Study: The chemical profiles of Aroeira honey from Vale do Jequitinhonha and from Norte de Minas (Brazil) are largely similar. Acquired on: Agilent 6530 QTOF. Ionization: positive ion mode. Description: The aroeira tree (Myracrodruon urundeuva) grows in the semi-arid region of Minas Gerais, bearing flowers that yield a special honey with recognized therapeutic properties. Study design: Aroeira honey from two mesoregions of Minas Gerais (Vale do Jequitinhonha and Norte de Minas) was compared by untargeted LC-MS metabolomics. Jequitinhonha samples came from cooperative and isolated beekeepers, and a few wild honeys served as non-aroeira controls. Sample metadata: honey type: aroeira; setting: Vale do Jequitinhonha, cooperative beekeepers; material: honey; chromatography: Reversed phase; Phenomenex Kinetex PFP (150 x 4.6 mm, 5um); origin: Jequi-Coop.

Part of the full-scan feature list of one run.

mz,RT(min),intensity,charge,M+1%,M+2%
102.047,6.63,6.9e3,-,-,-
520.203,6.63,5.5e3,1,37,-
120.089,6.64,1.2e6,-,-,-
121.084,6.64,5.0e5,1,4,-
105.070,6.64,2.9e4,-,-,-
105.045,6.64,1.9e4,1,11,-
534.191,6.64,8.7e3,1,32,8
210.050,6.64,7.1e3,1,15,-
302.114,6.70,1.0e4,-,-,-
320.124,6.70,7.7e3,-,-,-
242.100,6.75,6.6e3,-,-,-
189.066,6.76,1.1e4,1,14,-
389.178,6.78,1.7e4,1,18,4
110.071,6.84,8.4e3,-,-,-
302.114,6.85,7.1e4,1,19,3
320.124,6.85,3.8e4,1,19,4
191.118,6.88,5.4e3,1,16,-
132.044,6.89,5.8e3,-,-,-
280.118,6.90,1.6e4,1,19,-
266.139,6.90,1.0e4,1,16,-
175.086,6.90,7.1e3,-,-,-
136.076,6.92,6.9e3,1,10,-
160.076,6.94,7.1e3,-,-,-
158.060,6.95,6.4e3,1,17,-
389.178,6.97,3.1e4,1,16,4
335.124,7.08,1.0e4,1,22,-
217.105,7.08,6.1e3,-,-,-
289.155,7.11,5.6e3,1,17,-
178.086,7.12,1.1e4,1,19,-
136.931,7.13,9.0e3,-,-,-
132.081,7.13,6.1e3,-,-,-
105.070,7.16,8.2e4,1,11,-
103.054,7.16,5.9e3,-,-,-
331.129,7.17,5.3e3,1,28,14
922.010,7.19,1.1e4,1,25,5
284.149,7.21,2.0e4,1,19,-
266.139,7.21,4.4e4,1,18,3
173.107,7.24,6.6e3,1,19,-
227.126,7.27,3.2e4,1,14,2
148.076,7.28,1.2e4,1,18,-
121.064,7.28,6.1e3,-,-,-
160.076,7.32,5.8e3,-,-,-
170.081,7.34,2.0e4,1,10,-
138.071,7.35,1.6e5,1,9,-
125.040,7.35,1.9e4,1,8,-
121.047,7.35,1.8e4,1,9,-
124.076,7.35,5.7e3,-,-,-
184.077,7.35,5.2e3,-,-,-
118.065,7.36,1.2e4,1,12,-
428.182,7.43,7.9e3,1,26,-
121.052,7.44,7.9e3,-,-,-
121.064,7.44,5.4e3,-,-,-
216.102,7.47,2.6e4,1,22,3
158.060,7.47,1.7e4,-,-,-
130.065,7.47,1.1e4,1,13,-
395.181,7.47,7.5e3,1,24,-
176.107,7.48,7.7e3,-,-,-
118.920,7.51,7.0e3,-,-,-
220.134,7.56,1.1e4,1,16,-
121.062,7.57,1.1e4,-,-,-
373.183,7.57,1.0e4,1,39,10
529.153,7.58,2.9e4,1,27,7
367.100,7.58,6.8e3,1,23,-
309.098,7.58,5.7e3,-,-,-
520.203,7.59,7.5e3,1,27,14
136.075,7.60,7.1e3,1,15,-
121.052,7.61,8.3e3,-,-,-
381.144,7.64,6.0e3,-,-,-
242.944,7.65,6.3e3,-,-,-
300.180,7.70,1.1e4,1,28,-
121.064,7.70,5.6e3,-,-,-
340.139,7.71,1.4e5,1,18,3
380.132,7.72,8.4e3,-,-,-
165.102,7.72,5.6e3,-,-,-
358.150,7.73,7.1e4,1,19,-
105.070,7.73,1.2e4,-,-,-
367.101,7.73,5.5e3,1,21,-
220.133,7.74,3.6e4,1,14,-
238.144,7.74,9.4e3,1,20,-
162.055,7.75,7.4e3,1,16,-
322.128,7.75,5.9e3,-,-,-
529.154,7.77,6.4e3,1,30,10
261.131,7.79,2.6e4,-,-,-
290.160,7.79,1.4e4,1,19,-
308.171,7.79,6.6e3,1,26,-
360.106,7.80,1.3e4,1,18,-
247.108,7.81,5.5e3,-,-,-
227.125,7.86,1.1e4,1,11,-
118.065,7.87,1.1e4,1,13,-
130.065,7.87,7.6e3,-,-,-
157.076,7.87,6.8e3,-,-,-
327.134,7.94,8.0e3,1,30,-
137.060,7.97,4.0e5,1,8,1
133.065,7.97,1.2e5,1,11,-
135.079,7.97,6.1e4,1,9,-
161.060,7.97,4.9e4,1,10,-
196.097,7.97,2.2e4,1,15,-
118.041,7.97,7.5e3,-,-,-
108.057,7.97,6.4e3,-,-,-
150.091,7.98,3.9e5,1,11,1
179.070,7.98,2.3e5,1,11,2
109.065,7.98,6.8e4,1,9,-
121.064,7.98,2.4e4,1,11,-
118.065,7.98,2.3e4,-,-,-
105.070,7.98,1.8e4,-,-,-
119.072,7.98,1.0e4,-,-,-
123.080,7.98,7.5e3,1,14,-
103.054,7.98,7.4e3,-,-,-
337.140,7.98,6.8e3,-,-,-
501.158,7.98,5.2e3,1,32,-
529.153,8.03,2.1e4,1,26,7
272.092,8.04,1.0e4,1,21,-
302.196,8.04,6.3e3,1,22,-
367.100,8.06,1.0e4,-,-,-
258.076,8.07,5.7e3,1,24,-
389.178,8.08,1.7e4,-,-,-
192.102,8.09,7.6e3,1,14,-
132.080,8.11,5.7e3,-,-,-
132.044,8.13,6.1e3,1,12,-
331.129,8.14,5.8e3,1,26,-
135.080,8.17,5.5e3,-,-,-
201.103,8.19,6.3e3,1,17,-
327.133,8.19,5.8e3,1,23,-
245.098,8.20,5.7e3,-,-,-
371.167,8.22,5.4e3,1,26,-
121.050,8.23,7.8e3,-,-,-
371.169,8.23,5.5e3,1,26,-
389.178,8.24,3.5e4,1,19,5
389.132,8.26,5.6e3,1,28,-
349.139,8.27,5.5e4,1,20,4
367.150,8.27,5.2e4,1,22,5
229.097,8.27,5.9e3,-,-,-
146.060,8.27,5.4e3,-,-,-
299.103,8.29,2.3e4,1,20,-
323.160,8.32,1.6e4,-,-,-
265.108,8.35,1.7e4,1,24,-
232.133,8.37,7.4e3,-,-,-
345.144,8.38,5.9e3,1,25,-
305.156,8.44,4.0e4,1,16,4
227.125,8.45,1.6e4,1,13,-
190.122,8.46,9.4e3,1,13,-
371.167,8.48,1.1e4,1,20,-
317.113,8.49,9.7e3,1,20,-
319.130,8.51,2.1e4,1,21,8
389.178,8.51,4.9e4,1,20,-
299.103,8.53,1.6e4,-,-,-
144.081,8.59,1.6e5,1,11,-
115.054,8.59,7.3e3,-,-,-
188.071,8.60,5.6e5,1,12,1
132.081,8.60,5.1e4,1,12,-
118.065,8.60,4.9e4,1,9,-
143.073,8.60,2.5e4,-,-,-
205.097,8.60,1.6e4,1,15,-
190.123,8.60,1.0e4,1,15,-
345.145,8.60,8.7e3,1,29,-
243.044,8.60,6.7e3,-,-,-
289.119,8.60,5.7e3,1,20,-
146.060,8.61,1.6e5,1,10,1
159.091,8.61,5.5e4,1,13,-
170.060,8.61,3.0e4,1,15,-
130.065,8.61,1.7e4,1,18,-
142.065,8.61,1.3e4,-,-,-
117.060,8.61,8.1e3,-,-,-
160.076,8.61,6.2e3,-,-,-
227.079,8.61,5.6e3,-,-,-
373.183,8.62,1.3e4,1,18,-
249.061,8.62,5.1e3,-,-,-
120.081,8.62,9.4e3,1,12,-
353.121,8.64,8.6e3,1,24,-
227.125,8.65,1.6e4,-,-,-
317.113,8.65,1.1e4,1,21,-
384.155,8.66,9.9e3,1,23,6
331.129,8.67,1.8e4,1,22,-
324.134,8.67,6.7e3,-,-,-
389.178,8.67,5.2e4,1,17,4
373.183,8.73,1.2e4,1,18,-
259.108,8.73,1.2e4,1,17,-
289.119,8.74,1.4e5,1,17,3
499.142,8.78,5.3e3,1,26,-
293.100,8.78,1.7e4,1,19,6
266.128,8.78,5.4e3,1,30,-
371.168,8.81,2.9e4,1,19,-
356.153,8.81,5.1e3,1,29,39
289.098,8.83,8.4e3,-,-,-
227.125,8.84,1.7e5,1,10,1
243.091,8.84,5.3e3,-,-,-
425.148,8.85,2.1e4,1,24,5
109.065,8.87,5.9e4,1,9,-
165.054,8.87,5.4e4,1,9,1
385.060,8.87,1.6e4,1,20,-
227.029,8.87,1.1e4,1,20,-
221.012,8.87,9.3e3,1,11,-
184.028,8.87,8.2e3,2,28,-
144.996,8.87,7.1e3,1,12,-
137.060,8.88,9.4e4,1,10,1
301.141,8.88,3.2e4,1,19,-
585.128,8.88,1.8e4,1,33,10
249.007,8.88,1.8e4,1,15,-
187.036,8.88,1.1e4,1,12,17
136.076,8.88,8.5e3,-,-,-
102.005,8.88,8.5e3,-,-,-
188.986,8.88,6.8e3,-,-,-
170.031,8.88,6.5e3,-,-,-
413.266,8.88,5.8e3,1,31,-
373.183,8.89,9.1e3,1,19,-
233.030,8.89,7.7e3,-,-,-
121.064,8.89,5.5e3,1,12,-
300.979,8.89,5.3e3,1,13,-
499.143,8.89,8.0e3,1,23,8
289.125,8.90,1.6e4,1,16,5
144.081,8.91,6.6e4,1,12,-
303.134,8.91,3.2e4,1,19,-
132.081,8.91,2.0e4,1,13,-
293.100,8.94,2.8e4,1,14,-
349.183,8.96,2.8e4,1,16,3
117.058,8.97,6.8e3,-,-,-
146.061,8.98,1.2e6,1,15,1
118.065,8.98,8.8e3,-,-,-
211.130,9.01,7.3e4,1,10,2
227.125,9.01,3.4e4,1,14,-
273.101,9.01,1.8e4,-,-,-
451.213,9.01,1.7e4,1,23,36
153.127,9.01,8.2e3,-,-,-
461.242,9.01,6.0e3,1,31,-
135.117,9.02,8.5e3,1,18,-
130.159,9.05,4.9e4,1,10,-
209.115,9.05,7.6e3,-,-,-
121.051,9.08,6.3e3,-,-,-
303.134,9.10,2.7e4,1,18,-
373.184,9.16,9.3e4,1,18,4
244.097,9.16,7.8e3,-,-,-
227.125,9.17,5.5e4,1,11,-
243.090,9.18,6.0e3,-,-,-
289.092,9.19,5.3e3,-,-,-
211.131,9.20,3.2e5,1,10,1
451.214,9.20,2.2e5,1,20,30
461.243,9.20,7.0e4,1,22,5
135.117,9.20,4.5e4,1,10,-
190.112,9.20,4.1e4,2,22,-
153.127,9.20,3.7e4,1,11,-
209.085,9.20,2.6e4,1,13,-
467.192,9.20,2.1e4,1,25,-
321.031,9.20,2.0e4,1,14,70
325.072,9.20,1.8e4,1,13,-
181.106,9.20,1.6e4,2,23,-
199.117,9.20,1.1e4,2,27,-
509.172,9.20,1.1e4,1,21,62
279.047,9.20,9.6e3,1,11,-
208.122,9.20,8.9e3,2,26,-
109.101,9.20,7.7e3,1,12,-
455.209,9.20,7.5e3,1,24,31
191.075,9.20,7.2e3,1,15,-
255.090,9.20,6.9e3,-,-,-
415.237,9.20,6.2e3,1,24,19
271.065,9.20,5.7e3,-,-,-
273.101,9.21,6.2e4,1,13,4
513.214,9.21,3.2e4,1,25,7
263.073,9.21,2.4e4,1,13,34
107.085,9.21,1.9e4,1,13,-
435.236,9.21,1.9e4,1,36,56
127.007,9.21,1.8e4,-,-,-
257.124,9.21,1.4e4,-,-,-
561.114,9.21,1.0e4,1,18,87
172.101,9.21,9.7e3,2,21,-
431.209,9.21,7.8e3,1,26,-
445.266,9.21,7.2e3,1,37,22
478.233,9.21,6.3e3,-,-,-
239.113,9.21,6.1e3,-,-,-
111.080,9.21,5.4e3,-,-,-
225.058,9.21,5.1e3,1,19,35
195.157,9.21,5.4e3,1,19,-
229.097,9.22,1.0e4,1,20,-
225.110,9.26,3.2e4,1,14,-
144.066,9.27,7.1e3,-,-,-
209.115,9.30,2.7e4,1,11,-
121.051,9.34,6.8e3,1,10,-
144.081,9.36,1.5e4,1,14,-
135.044,9.38,1.2e5,1,8,-
409.184,9.38,3.7e4,1,23,5
225.014,9.38,1.6e4,1,13,-
425.157,9.38,9.9e3,1,24,15
218.997,9.38,9.8e3,1,11,-
194.974,9.38,9.0e3,1,19,11
265.003,9.38,6.0e3,-,-,-
399.041,9.39,8.0e3,1,30,-
107.049,9.39,7.0e3,-,-,-
191.001,9.39,5.9e3,1,14,-
273.124,9.40,7.8e3,1,28,-
373.183,9.41,1.4e4,1,19,-
393.210,9.42,1.5e4,1,20,-
323.110,9.45,2.5e4,1,14,5
333.151,9.46,1.9e4,1,17,-
121.060,9.46,9.6e3,-,-,-
176.070,9.46,8.0e3,1,11,-
287.139,9.48,6.5e3,1,25,-
273.095,9.48,1.3e4,-,-,-
185.107,9.48,5.5e3,1,21,-
272.092,9.50,2.7e4,-,-,-
409.183,9.50,1.6e4,1,23,-
274.118,9.54,6.2e3,1,23,-
135.044,9.56,1.7e4,1,14,-
323.110,9.56,1.3e4,1,18,-
473.192,9.56,7.4e3,1,26,-
152.070,9.57,7.4e3,-,-,-
109.065,9.58,6.2e3,-,-,-
144.044,9.59,4.0e4,1,12,-
190.050,9.59,1.9e4,1,13,-
144.081,9.63,3.2e4,1,13,-
457.197,9.63,1.0e4,-,-,-
146.059,9.63,9.4e3,1,18,-
144.174,9.66,2.7e4,-,-,-
121.064,9.67,1.5e4,1,10,-
171.091,9.69,6.8e3,-,-,-
199.086,9.70,9.3e3,1,15,-
181.076,9.70,6.0e3,1,16,-
309.124,9.70,3.4e4,1,22,5
169.076,9.71,2.1e5,1,12,-
283.108,9.75,1.2e4,1,25,-
513.159,9.76,6.4e3,1,34,14
371.167,9.80,1.1e4,1,21,-
351.105,9.81,2.6e4,1,18,6
437.236,9.81,1.4e4,1,20,7
121.062,9.81,1.3e4,-,-,-
384.155,9.84,1.4e4,1,27,7
457.196,9.86,1.3e4,1,30,8
339.134,9.88,6.1e4,1,24,4
377.178,9.92,1.3e4,1,17,-
174.054,9.92,1.5e4,1,13,-
499.142,9.92,1.4e4,1,29,6
149.096,9.92,7.0e3,-,-,-
209.117,9.93,9.6e3,-,-,-
249.109,9.94,2.1e4,1,13,-
135.044,9.94,5.5e3,1,15,-
337.089,9.96,8.4e3,1,19,-
295.144,9.99,6.0e4,1,23,3
324.124,9.99,8.5e3,1,31,-
307.144,10.00,1.3e4,1,23,-
130.065,10.00,5.9e3,-,-,-
158.060,10.00,5.4e3,-,-,-
309.123,10.01,5.5e3,1,27,-
317.120,10.02,2.4e4,1,14,6
106.065,10.02,6.8e3,-,-,-
149.023,10.03,4.4e4,-,-,-
922.010,10.03,1.9e4,1,24,-
170.057,10.07,1.9e4,1,11,-
121.064,10.08,1.3e4,-,-,-
397.139,10.08,7.7e3,1,28,-
175.086,10.10,1.4e4,-,-,-
355.173,10.10,1.3e4,1,16,-
271.085,10.10,8.0e3,1,17,15
383.098,10.10,6.7e3,-,-,-
339.135,10.11,1.0e6,1,24,3
361.116,10.11,4.2e4,1,22,4
293.128,10.11,1.6e4,1,27,-
194.081,10.11,1.0e4,-,-,-
206.081,10.12,5.2e3,-,-,-
351.105,10.13,2.8e4,1,19,5
300.123,10.13,5.3e3,-,-,-
120.081,10.14,1.7e4,1,13,-
481.262,10.14,1.2e4,1,26,7
455.181,10.17,6.8e3,1,31,9
381.144,10.18,5.2e3,1,25,-
309.159,10.19,1.0e4,1,19,-
371.168,10.21,1.8e4,1,21,5
121.051,10.21,7.0e3,-,-,-
420.156,10.24,6.6e3,1,27,-
211.130,10.26,5.9e4,1,11,-
324.123,10.28,8.8e3,1,26,-
158.059,10.28,6.6e3,-,-,-
135.043,10.28,6.0e3,1,12,-
337.090,10.29,1.3e4,-,-,-
172.039,10.29,1.3e4,1,10,-
123.080,10.29,7.1e3,1,11,-
207.138,10.29,1.1e4,1,19,-
247.130,10.29,9.8e3,1,18,-
149.096,10.29,6.0e3,-,-,-
421.204,10.30,1.0e4,1,25,-
355.173,10.31,1.4e4,1,23,-
226.097,10.33,2.5e4,1,19,6
356.110,10.33,9.7e3,1,25,-
121.064,10.34,2.2e4,1,11,-
288.123,10.34,7.2e3,1,26,-
207.138,10.42,1.1e4,1,16,-
149.095,10.42,6.4e3,-,-,-
121.051,10.43,6.2e3,-,-,-
525.288,10.44,9.9e3,1,34,-
301.140,10.45,4.0e4,-,-,-
351.170,10.45,1.1e4,1,31,-
183.091,10.46,1.2e4,-,-,-
117.110,10.46,6.1e3,-,-,-
355.172,10.47,1.5e4,1,22,-
247.130,10.47,1.1e4,-,-,-
213.043,10.47,7.3e3,1,15,-
361.147,10.48,1.8e4,1,17,5
116.107,10.49,9.2e4,-,-,-
239.089,10.58,7.9e3,1,14,-
477.202,10.58,7.3e3,1,33,11
149.059,10.63,1.5e4,1,11,-
465.230,10.63,8.2e3,1,26,-
251.126,10.63,6.0e3,-,-,-
